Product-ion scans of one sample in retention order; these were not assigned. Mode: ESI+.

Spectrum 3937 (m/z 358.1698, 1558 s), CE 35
150.9708 (100), 196.0941 (16), 294.9697 (4), 312.3211 (4), 312.9652 (12)

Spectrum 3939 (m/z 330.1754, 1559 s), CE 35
151.0652 (20), 167.9956 (15), 294.7834 (7), 312.8232 (100)

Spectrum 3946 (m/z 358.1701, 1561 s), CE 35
151.0876 (100), 196.0551 (12), 294.9482 (3), 312.3845 (4), 313.0088 (12), 340.6518 (4)

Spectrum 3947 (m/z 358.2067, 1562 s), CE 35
150.9804 (100), 196.0146 (10), 294.9336 (5), 312.9082 (15)

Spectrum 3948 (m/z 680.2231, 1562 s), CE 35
255.1172 (22), 271.0975 (6), 281.0060 (23), 298.9134 (49), 306.8678 (28), 314.8443 (11), 322.9438 (16), 339.0902 (5), 364.8151 (100), 452.9580 (6), 454.7643 (20), 470.9123 (27), 472.4922 (26), 496.5149 (11), 530.4976 (9), 579.9826 (8), 643.5496 (4), 644.5927 (9), 645.3288 (6), 661.4778 (22), 662.1810 (22), 662.8004 (45)

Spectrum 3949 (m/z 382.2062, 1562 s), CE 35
121.0694 (25), 131.8785 (100), 136.0341 (23), 138.9274 (15), 175.0283 (15), 178.0129 (15), 183.8822 (13), 218.9566 (9), 220.1047 (62), 230.1480 (10), 230.8793 (13), 290.6818 (16), 293.2388 (15), 310.1231 (17), 328.1013 (29), 337.1234 (26), 341.3846 (11), 345.8999 (16), 347.0364 (35), 359.0115 (10), 364.3437 (61), 365.0219 (26)

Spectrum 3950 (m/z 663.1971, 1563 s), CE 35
399.2560 (46), 404.0385 (51), 441.0090 (82), 460.2925 (34), 465.0712 (66), 483.3896 (38), 491.5094 (100), 502.3430 (16), 530.6974 (16), 531.4081 (22), 616.7802 (72), 645.1125 (35)

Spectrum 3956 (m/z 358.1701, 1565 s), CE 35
132.9927 (3), 151.0184 (100), 196.1651 (5), 312.9299 (14)

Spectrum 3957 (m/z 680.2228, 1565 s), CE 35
254.9599 (24), 281.0066 (31), 287.0366 (11), 298.8482 (72), 305.0808 (11), 307.0402 (34), 322.7653 (26), 340.7023 (11), 346.9427 (11), 364.1202 (35), 364.9042 (100), 452.7119 (16), 453.8010 (14), 454.7836 (13), 470.8840 (36), 472.4422 (29), 473.2170 (8), 488.7217 (13), 530.8198 (20), 644.9540 (15), 662.2264 (96), 662.9639 (27)

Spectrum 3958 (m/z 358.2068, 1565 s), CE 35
151.0599 (100), 196.1143 (4), 312.3394 (4), 313.0210 (13)

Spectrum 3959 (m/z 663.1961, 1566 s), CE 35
221.2669 (16), 224.9610 (18), 265.3153 (100), 319.1563 (30), 346.2028 (16), 367.1168 (18), 381.2128 (32), 399.0855 (14), 430.1659 (12), 450.9820 (46), 483.1735 (27), 487.1084 (30), 501.3759 (51), 529.3923 (16), 531.0188 (45), 572.9160 (21), 601.1810 (18), 615.3320 (14), 630.1865 (18), 641.8174 (79), 644.0131 (19), 645.3126 (56)

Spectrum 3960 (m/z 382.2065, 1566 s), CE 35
131.9692 (69), 166.8524 (57), 202.2305 (30), 213.8879 (40), 220.0170 (50), 235.2443 (20), 238.1042 (20), 246.9545 (24), 280.0197 (30), 290.0317 (17), 290.8365 (23), 292.2923 (63), 293.1896 (20), 301.0598 (32), 311.2083 (22), 316.1364 (39), 328.2476 (39), 347.0148 (32), 348.8416 (27), 364.2289 (100), 365.3901 (28), 373.4124 (27)

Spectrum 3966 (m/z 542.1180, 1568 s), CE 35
233.1014 (6), 310.0675 (10), 320.9527 (6), 336.0580 (9), 337.1611 (16), 338.0584 (100), 411.0510 (5), 412.1647 (19), 413.0977 (71), 523.2328 (3), 524.1605 (12)

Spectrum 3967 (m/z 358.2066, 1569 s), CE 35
150.9853 (100), 312.8987 (15), 340.3677 (3)

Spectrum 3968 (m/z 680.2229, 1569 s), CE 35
254.8579 (18), 280.9695 (15), 286.7699 (6), 299.2344 (12), 305.2480 (12), 306.2473 (11), 306.9544 (30), 322.7101 (20), 340.8422 (15), 364.6670 (100), 454.5289 (9), 470.3590 (6), 471.0594 (13), 472.3276 (17), 473.0074 (21), 496.2562 (8), 512.3013 (7), 530.6545 (15), 644.8047 (23), 661.6744 (22), 662.4395 (34), 663.0458 (30)

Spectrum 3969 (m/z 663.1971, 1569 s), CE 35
341.1932 (55), 380.9600 (21), 383.2261 (26), 412.9750 (19), 425.7862 (58), 439.1281 (21), 448.8270 (53), 461.9131 (58), 470.7698 (30), 483.3966 (20), 486.3162 (36), 498.1845 (28), 530.5213 (16), 543.4427 (31), 626.4409 (100), 645.0392 (19)

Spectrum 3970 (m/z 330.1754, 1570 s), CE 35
149.9349 (4), 150.9697 (28), 152.0070 (7), 168.0409 (8), 259.0673 (4), 285.2350 (4), 295.0591 (12), 312.1716 (42), 312.9496 (100)

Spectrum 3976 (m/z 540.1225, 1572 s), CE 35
231.0742 (3), 233.1011 (3), 308.0588 (12), 319.1651 (5), 336.0361 (100), 411.0223 (77), 522.1215 (11)

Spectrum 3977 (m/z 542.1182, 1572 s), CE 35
233.1113 (6), 310.1390 (11), 321.1375 (5), 336.0911 (9), 337.2556 (20), 338.0227 (100), 411.2545 (7), 412.1009 (14), 413.0773 (76), 524.1887 (11)

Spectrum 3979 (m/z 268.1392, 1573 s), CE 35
89.0379 (27), 136.0420 (56), 150.0138 (26), 151.0554 (52), 170.0653 (11), 180.0329 (5), 182.0599 (5), 187.2234 (7), 196.7644 (6), 204.1733 (6), 208.1021 (3), 212.1695 (3), 215.1915 (10), 222.0659 (24), 222.9468 (6), 232.1650 (21), 232.8739 (81), 240.0893 (14), 250.9604 (100), 251.9137 (4)

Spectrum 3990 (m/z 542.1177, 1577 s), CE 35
233.0473 (6), 310.1255 (12), 321.1518 (4), 336.0703 (8), 337.2065 (15), 338.0294 (100), 411.0527 (5), 412.1572 (16), 413.0781 (74), 523.2712 (3), 524.2436 (11)

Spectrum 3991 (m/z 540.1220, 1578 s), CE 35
231.0983 (4), 308.0915 (12), 319.0674 (5), 335.9969 (100), 411.0289 (71), 522.1525 (11)

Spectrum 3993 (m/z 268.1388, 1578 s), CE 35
88.9557 (23), 136.0300 (18), 150.0674 (4), 151.0021 (6), 161.9828 (4), 179.9610 (4), 196.9540 (10), 208.0130 (4), 214.9513 (5), 222.0805 (8), 223.1008 (4), 232.1098 (10), 232.9202 (68), 239.9114 (6), 250.1077 (28), 250.8700 (100)

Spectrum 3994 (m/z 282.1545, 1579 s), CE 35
84.9827 (7), 163.0782 (9), 180.0189 (5), 199.9868 (4), 220.1065 (3), 228.8450 (100), 237.0354 (4), 264.1193 (12), 265.1274 (8)

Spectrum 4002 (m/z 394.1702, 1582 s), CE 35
133.1546 (3), 136.9990 (12), 147.0027 (5), 179.0551 (22), 180.8344 (16), 193.0172 (3), 196.8511 (100), 217.2003 (3), 220.9066 (3), 232.0496 (19), 310.8461 (5), 313.2121 (5), 322.3794 (3), 334.8851 (3), 339.9670 (4), 340.8892 (4), 348.1701 (4), 357.6691 (4), 358.2843 (32), 358.9089 (37), 375.9223 (13), 377.0096 (8)

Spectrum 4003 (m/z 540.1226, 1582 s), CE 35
231.0419 (3), 233.0463 (3), 308.0904 (12), 319.0505 (5), 336.0309 (100), 410.9891 (73), 522.2365 (9)

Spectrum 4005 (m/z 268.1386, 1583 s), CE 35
88.9984 (22), 136.0190 (27), 150.0097 (4), 182.0782 (4), 196.8111 (10), 212.1979 (3), 222.0370 (8), 222.9896 (4), 224.1218 (3), 226.8974 (3), 232.1230 (4), 232.8931 (56), 249.0664 (6), 249.9904 (23), 250.7181 (100)

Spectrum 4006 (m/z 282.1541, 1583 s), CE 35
84.9670 (6), 162.9026 (4), 199.9515 (7), 228.9297 (100), 236.1111 (5), 246.1327 (6), 246.9613 (25), 264.1710 (11), 265.0809 (4), 265.9815 (3)

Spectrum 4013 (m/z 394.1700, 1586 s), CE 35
133.0313 (7), 137.0067 (9), 178.9634 (14), 180.8411 (21), 196.9021 (100), 209.1553 (4), 214.9994 (7), 232.1495 (15), 247.1874 (4), 264.1656 (6), 291.0621 (5), 304.1219 (3), 311.1300 (5), 319.2332 (3), 335.0898 (4), 340.7207 (13), 349.3750 (7), 358.3336 (43), 359.0931 (15), 376.1284 (26), 377.0536 (10), 384.9643 (9)

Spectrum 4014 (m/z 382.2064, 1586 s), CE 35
120.9726 (8), 149.0879 (35), 166.9765 (31), 184.1824 (13), 202.2240 (9), 202.8575 (10), 214.1436 (5), 215.1389 (5), 220.1766 (18), 253.2002 (10), 261.8857 (5), 267.1798 (5), 292.6989 (21), 311.1583 (9), 315.0100 (8), 325.2372 (9), 328.7550 (14), 337.3178 (6), 338.0036 (6), 346.9875 (9), 364.2232 (100), 365.1254 (12)

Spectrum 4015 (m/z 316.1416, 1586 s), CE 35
135.9838 (4), 151.9556 (5), 154.1513 (9), 197.0065 (7), 227.0671 (5), 234.9451 (3), 254.2791 (4), 263.0065 (42), 268.0654 (4), 270.0272 (6), 280.0524 (4), 280.8259 (28), 297.3637 (11), 298.1534 (100), 298.9632 (69), 300.9623 (6), 307.2881 (11)

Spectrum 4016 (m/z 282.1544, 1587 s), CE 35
84.8991 (3), 144.9299 (5), 162.9327 (8), 174.0522 (3), 193.0542 (7), 199.9576 (7), 211.1539 (4), 229.0272 (100), 235.9186 (4), 245.1872 (3), 246.7470 (29), 264.1860 (12), 265.1254 (3), 273.2259 (3)

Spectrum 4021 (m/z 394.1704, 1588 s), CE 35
133.0591 (11), 136.9638 (10), 168.9441 (5), 179.0945 (29), 181.1735 (6), 196.9476 (100), 213.9900 (6), 220.9423 (4), 232.1055 (4), 279.1091 (4), 304.7813 (8), 310.6735 (5), 313.0906 (7), 323.2350 (6), 340.8314 (17), 349.7285 (7), 357.6808 (8), 358.2946 (35), 358.9884 (29), 369.7968 (5), 376.1068 (7), 385.1277 (5)

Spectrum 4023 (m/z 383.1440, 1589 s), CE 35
145.0500 (3), 203.1150 (10), 217.1425 (5), 221.0007 (9), 227.1092 (4), 245.1161 (7), 263.0901 (61), 329.2415 (3), 347.1380 (13), 348.2270 (5), 365.1541 (100)

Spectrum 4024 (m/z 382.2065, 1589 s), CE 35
132.1743 (27), 148.9968 (29), 166.9784 (22), 185.0880 (12), 202.2003 (31), 213.1947 (15), 214.0418 (15), 217.8967 (15), 220.1472 (56), 238.0687 (18), 253.0429 (24), 256.1186 (9), 293.2674 (46), 311.2769 (9), 322.3682 (12), 329.0200 (9), 346.3575 (49), 353.1463 (9), 355.9437 (25), 356.9319 (18), 364.2738 (100), 375.7105 (23)

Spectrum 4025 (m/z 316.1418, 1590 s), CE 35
135.9879 (6), 152.0800 (3), 154.0727 (33), 177.0246 (4), 196.1672 (3), 197.1735 (4), 256.2106 (4), 257.1788 (4), 262.9829 (35), 270.0259 (9), 273.2005 (7), 280.1840 (12), 280.8873 (21), 288.7161 (6), 296.3026 (6), 298.1131 (100), 298.9121 (60)

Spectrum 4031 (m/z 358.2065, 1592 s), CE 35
150.9914 (100), 312.9978 (13), 340.3450 (4)

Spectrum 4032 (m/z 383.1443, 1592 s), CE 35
203.1232 (9), 217.0957 (6), 221.1990 (9), 227.1647 (4), 245.1083 (7), 263.0711 (63), 329.0981 (4), 347.1221 (13), 348.2022 (6), 365.1530 (100)

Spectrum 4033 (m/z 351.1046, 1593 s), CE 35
173.2015 (9), 175.0146 (22), 188.2090 (16), 189.0888 (23), 192.0317 (13), 203.1432 (8), 204.2060 (13), 209.2247 (36), 219.0674 (100), 232.1313 (19), 233.0865 (16), 246.0270 (18), 252.9606 (55), 264.1411 (14), 271.2127 (12), 286.2589 (14), 292.9992 (10), 304.8966 (55), 306.9536 (39), 317.0619 (8), 332.2870 (46), 333.0712 (68)

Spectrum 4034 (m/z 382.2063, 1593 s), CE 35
131.1503 (25), 131.9884 (11), 133.1415 (14), 147.1695 (7), 151.1467 (12), 167.0884 (40), 183.9487 (20), 202.0659 (8), 205.2559 (6), 220.1574 (11), 253.2144 (8), 281.1002 (7), 293.0982 (25), 294.3032 (16), 336.3997 (8), 346.3719 (43), 350.0992 (9), 364.1668 (100), 368.1034 (6), 370.0874 (23), 374.4084 (6), 375.8330 (22)

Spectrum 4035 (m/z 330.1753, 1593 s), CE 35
150.9696 (33), 167.9587 (9), 233.1306 (9), 284.0950 (4), 312.1841 (42), 312.8652 (100), 321.7176 (4)

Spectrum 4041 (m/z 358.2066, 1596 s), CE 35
150.9918 (100), 313.0082 (13)

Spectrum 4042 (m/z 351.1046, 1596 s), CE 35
111.9257 (7), 144.9242 (11), 151.9587 (13), 166.8169 (9), 175.9133 (32), 186.9933 (10), 189.1305 (20), 192.2134 (12), 208.0391 (10), 209.0543 (13), 219.0601 (94), 231.9061 (14), 233.9361 (8), 253.0122 (100), 261.2211 (18), 283.0329 (8), 285.0603 (10), 305.0692 (21), 306.9737 (60), 317.2910 (8), 333.1339 (35), 342.6894 (13)

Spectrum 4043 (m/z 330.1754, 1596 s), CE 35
150.9850 (28), 168.0846 (3), 312.2871 (40), 313.0284 (100)

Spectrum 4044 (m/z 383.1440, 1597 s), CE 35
203.0838 (11), 217.1366 (7), 220.9736 (12), 227.0836 (6), 245.1410 (8), 263.0560 (63), 299.1455 (3), 329.1775 (4), 347.1615 (13), 348.2069 (6), 365.1600 (100)

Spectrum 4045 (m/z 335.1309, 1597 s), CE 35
172.1738 (5), 173.1069 (100), 317.1837 (3)

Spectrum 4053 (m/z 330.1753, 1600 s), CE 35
151.0143 (25), 312.0295 (3), 312.8056 (100)

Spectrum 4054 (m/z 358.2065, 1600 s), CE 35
151.0180 (100), 313.0180 (13)

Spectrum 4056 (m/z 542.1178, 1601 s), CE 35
232.9667 (7), 310.0083 (13), 321.1208 (4), 336.0862 (8), 337.2645 (16), 338.0315 (100), 411.2636 (5), 412.2206 (13), 413.0519 (75), 524.1919 (11)

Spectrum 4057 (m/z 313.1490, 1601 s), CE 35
151.0173 (100), 169.2019 (8), 219.2205 (4), 221.1427 (4), 253.3152 (4), 256.1624 (3), 267.1209 (5), 271.1433 (11), 277.1992 (6), 278.1292 (9), 281.2800 (6), 285.3532 (10), 295.1262 (51), 296.0319 (7), 304.2990 (5)

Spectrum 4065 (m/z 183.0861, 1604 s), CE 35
68.9788 (4), 111.0305 (4), 128.9947 (11), 141.8825 (14), 147.0267 (60), 164.9528 (100)

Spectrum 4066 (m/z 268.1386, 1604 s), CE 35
88.9812 (25), 127.1131 (4), 135.9713 (16), 163.0943 (3), 170.0866 (5), 178.0747 (5), 196.9949 (10), 207.9983 (3), 215.1360 (5), 222.0785 (15), 223.2337 (3), 232.8488 (77), 250.1749 (68), 250.9606 (100), 258.9741 (6)

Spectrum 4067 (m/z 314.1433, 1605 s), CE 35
134.9232 (26), 296.7772 (100)

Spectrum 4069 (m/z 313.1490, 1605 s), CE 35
120.0604 (3), 122.9141 (3), 151.0388 (55), 160.9976 (3), 243.0706 (7), 251.3019 (3), 252.2051 (5), 253.1503 (9), 265.2814 (3), 269.1551 (4), 270.1278 (4), 271.1622 (11), 272.0880 (5), 281.2945 (4), 282.1431 (3), 284.9697 (23), 294.0833 (6), 295.1652 (100), 296.0519 (9)

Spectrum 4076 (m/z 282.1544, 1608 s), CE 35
84.9894 (10), 144.9402 (3), 162.8996 (10), 211.0630 (5), 229.0733 (100), 246.1046 (4), 246.7748 (43), 264.1447 (7), 264.8802 (4)

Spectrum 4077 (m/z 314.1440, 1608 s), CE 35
296.7008 (100)

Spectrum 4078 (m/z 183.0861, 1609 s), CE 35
68.9350 (4), 98.9373 (3), 128.9489 (11), 141.9428 (12), 146.9224 (58), 164.9485 (100)

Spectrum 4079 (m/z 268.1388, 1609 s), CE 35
89.0105 (23), 136.0137 (17), 148.0056 (4), 181.9547 (4), 197.1660 (4), 212.0106 (3), 222.1025 (10), 223.2058 (3), 232.9310 (58), 249.9820 (45), 250.8335 (100), 252.0711 (6), 252.9720 (3)

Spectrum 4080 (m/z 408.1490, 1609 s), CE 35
211.0918 (100), 228.1865 (3), 246.0718 (3)

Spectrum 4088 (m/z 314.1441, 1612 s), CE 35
134.8349 (33), 278.9598 (3), 296.1034 (10), 296.7067 (100)

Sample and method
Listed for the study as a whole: Petroselinum crispum, blank sample
Instrument: LTQ-FT (Thermo Fisher Scientific)
Sample: organism: Petroselinum crispum; treatment: greenhouse grown, 34S labeled; tissue: shoot; cultivar: Paramount
Project: LC-MS analysis of parsley
